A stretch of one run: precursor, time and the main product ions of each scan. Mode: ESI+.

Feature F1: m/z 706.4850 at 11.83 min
M/Z|intensity [%]
706.4848|100
365.1366|7
438.2884|5
447.2928|4
467.3111|4
496.3303|3
409.2680|3
380.2458|3
621.4185|3
525.3568|3
679.4628|2
505.3382|2
389.2504|2
351.2281|2
554.3729|2
525.8550|2
117.0921|2
467.8094|2
563.3766|2
371.2417|2
554.8762|2
583.3905|1

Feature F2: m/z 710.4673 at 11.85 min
M/Z|intensity [%]
706.8190|100
707.1536|63
707.4852|27
365.1362|23
706.4824|15
707.8205|9
366.1368|6
708.1603|4
706.1514|4

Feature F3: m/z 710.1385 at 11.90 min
M/Z|intensity [%]
706.4843|100
706.8175|100
707.1525|58
707.4868|21
365.1364|17
706.1499|10
707.8168|7
366.1397|4

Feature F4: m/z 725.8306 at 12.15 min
M/Z|intensity [%]
725.8280|100
496.3362|3
409.2679|2
467.3024|2
554.3716|1
438.2886|1
505.3388|1
563.3654|1
117.0933|1
447.2901|1
525.8511|1
679.4561|1
438.7869|1
621.4029|1
157.1031|1
409.7678|1
496.8284|1
342.2182|1
351.2252|1
175.1371|1
525.3481|1
680.4550|1

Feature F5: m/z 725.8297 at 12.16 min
M/Z|intensity [%]
725.8308|100
409.2679|2
467.8169|2
438.2852|2
496.3306|1
371.2398|1
447.2933|1
706.8032|1
583.3881|1
467.2914|1
505.3407|1
380.7534|1
720.4890|1
722.0195|1
621.4140|1

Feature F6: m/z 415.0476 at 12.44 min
M/Z|intensity [%]
149.0596|100
105.0344|29
283.0276|24
238.9999|19
150.9845|14
150.0620|12
212.9862|8
195.0092|8
168.9938|6
230.9976|4
176.9970|4
284.0309|4
265.0162|3
240.0033|3
220.9870|2
257.0118|2
237.0074|2
200.9893|2
106.0353|2

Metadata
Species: Homo sapiens
MS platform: maXis
Preparation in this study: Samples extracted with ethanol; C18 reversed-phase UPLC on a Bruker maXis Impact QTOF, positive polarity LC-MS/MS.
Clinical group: healthy late preterm infant
Material: skin swab
Method: C18 RP-UPLC maXis Impact positive mode
